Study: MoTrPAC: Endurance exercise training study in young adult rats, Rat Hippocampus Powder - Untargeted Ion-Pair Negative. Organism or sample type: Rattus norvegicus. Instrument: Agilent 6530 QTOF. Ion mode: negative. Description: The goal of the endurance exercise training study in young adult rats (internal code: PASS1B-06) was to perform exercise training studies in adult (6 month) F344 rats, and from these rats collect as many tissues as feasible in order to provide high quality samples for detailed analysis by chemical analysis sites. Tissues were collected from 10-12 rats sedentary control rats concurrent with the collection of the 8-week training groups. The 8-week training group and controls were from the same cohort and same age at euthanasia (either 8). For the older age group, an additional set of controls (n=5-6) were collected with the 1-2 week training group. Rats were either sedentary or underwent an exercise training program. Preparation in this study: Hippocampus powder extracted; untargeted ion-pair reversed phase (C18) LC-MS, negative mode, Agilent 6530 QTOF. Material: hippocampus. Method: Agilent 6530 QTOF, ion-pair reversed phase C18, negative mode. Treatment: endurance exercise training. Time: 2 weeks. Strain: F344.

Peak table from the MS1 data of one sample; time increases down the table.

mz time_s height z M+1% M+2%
613.383 1015 1.2e3 - - -
830.522 1015 9.6e2 - - -
595.994 1015 9.1e2 - - -
930.562 1015 8.6e2 - - -
712.616 1015 8.6e2 - - -
744.636 1016 1.2e3 - - -
730.545 1016 9.4e2 - - -
1018.011 1017 2.3e3 2 113 -
762.536 1017 2.2e3 - - -
850.536 1017 2.0e3 - - -
763.587 1017 1.3e3 - - -
516.966 1017 1.0e3 - - -
780.571 1017 9.9e2 - - -
1061.000 1017 9.6e2 - - -
1101.712 1018 8.8e2 - - -
359.296 1019 1.6e3 - - -
817.575 1019 1.4e3 - - -
636.423 1019 1.3e3 - - -
696.255 1019 1.1e3 - - -
535.223 1020 3.7e3 - - -
613.560 1020 3.6e3 - - -
611.276 1020 1.8e3 - - -
889.523 1020 1.8e3 - - -
465.175 1020 1.7e3 - - -
507.279 1020 1.6e3 - - -
985.832 1020 1.6e3 1 82 -
467.171 1020 1.3e3 - - -
759.476 1020 1.1e3 - - -
847.549 1020 1.0e3 - - -
1015.814 1020 9.5e2 1 89 -
1011.857 1021 3.7e3 1 78 60
649.526 1021 3.4e3 1 61 32
529.274 1021 3.4e3 1 44 -
425.276 1021 3.0e3 1 40 -
895.771 1021 2.7e3 1 60 -
756.499 1021 2.6e3 1 40 -
614.251 1021 2.4e3 - - -
652.503 1021 2.2e3 1 59 43
431.226 1021 2.1e3 - - -
510.253 1021 1.8e3 - - -
753.524 1021 1.6e3 1 57 -
538.198 1021 1.5e3 - - -
1042.840 1021 1.5e3 - - -
620.199 1021 1.4e3 - - -
873.775 1021 1.3e3 1 68 54
977.776 1021 9.8e2 - - -
699.228 1021 9.6e2 - - -
744.613 1021 9.3e2 - - -
854.561 1021 9.1e2 - - -
1050.481 1021 9.0e2 - - -
428.251 1022 2.6e3 - - -
617.225 1022 1.7e3 - - -
734.508 1022 1.6e3 1 62 -
731.531 1022 1.2e3 - - -
513.229 1022 1.2e3 - - -
841.480 1022 1.0e3 - - -
1070.098 1022 8.7e2 - - -
614.562 1023 1.8e3 - - -
1029.874 1024 3.3e3 1 82 43
947.967 1024 2.1e3 2 107 -
887.575 1024 1.5e3 - - -
896.634 1024 1.5e3 - - -
812.511 1024 9.5e2 - - -
890.524 1024 8.9e2 - - -
511.257 1024 8.9e2 - - -
1064.826 1024 8.8e2 - - -
958.973 1025 1.9e3 - - -
959.462 1025 1.3e3 2 77 -
941.606 1026 1.0e3 - - -
561.486 1026 8.8e2 - - -
820.609 1027 1.6e3 - - -
937.479 1027 1.4e3 2 125 -
615.533 1027 1.4e3 - - -
957.475 1027 1.2e3 2 157 -
836.527 1027 9.8e2 - - -
666.613 1027 9.0e2 - - -
511.017 1027 8.9e2 - - -
564.344 1028 2.2e3 1 39 -
850.551 1028 1.9e3 - - -
734.620 1028 1.8e3 - - -
394.258 1028 1.5e3 - - -
391.283 1028 1.4e3 - - -
836.619 1028 9.5e2 - - -
859.533 1028 9.3e2 - - -
572.312 1029 1.2e3 - - -
977.909 1029 1.1e3 1 83 -
832.561 1029 1.0e3 - - -
1180.002 1029 9.9e2 1 84 -
1137.511 1030 2.5e3 2 119 -
1105.037 1030 2.1e3 2 138 -
763.590 1030 1.6e3 - - -
310.283 1030 1.4e3 - - -
915.531 1030 1.3e3 - - -
784.545 1030 9.6e2 - - -
825.600 1031 1.4e3 - - -
838.566 1031 1.2e3 - - -
914.570 1031 1.1e3 - - -
835.580 1031 8.9e2 - - -
1158.998 1032 4.0e3 2 121 -
1115.014 1032 1.3e3 2 91 -
1180.501 1032 9.4e2 2 89 -
545.282 1032 8.5e2 - - -
409.312 1033 3.0e3 1 35 -
446.332 1033 2.9e3 1 29 -
743.640 1033 1.6e3 - - -
763.574 1034 1.4e3 - - -
852.502 1035 1.3e3 - - -
776.587 1035 1.2e3 - - -
472.346 1036 3.4e3 - - -
846.553 1036 1.9e3 1 79 -
957.549 1036 1.4e3 - - -
899.572 1036 8.6e2 - - -
1076.522 1037 2.1e3 - - -
863.488 1039 1.5e3 - - -
910.642 1039 9.5e2 - - -
1018.598 1039 8.7e2 - - -
820.612 1040 2.2e3 - - -
725.624 1040 1.5e3 - - -
427.322 1041 2.3e3 - - -
713.626 1041 1.5e3 - - -
477.952 1041 1.3e3 - - -
665.609 1041 1.0e3 - - -
618.300 1041 9.5e2 - - -
598.519 1041 9.3e2 - - -
786.593 1041 9.2e2 - - -
825.609 1042 1.9e3 - - -
1077.036 1042 1.1e3 - - -
954.575 1042 1.0e3 - - -
1087.526 1042 9.8e2 - - -
574.001 1042 9.2e2 - - -
840.492 1044 1.7e3 - - -
862.629 1045 2.0e3 - - -
763.588 1046 1.5e3 - - -
714.629 1046 9.3e2 - - -
904.555 1046 8.5e2 - - -
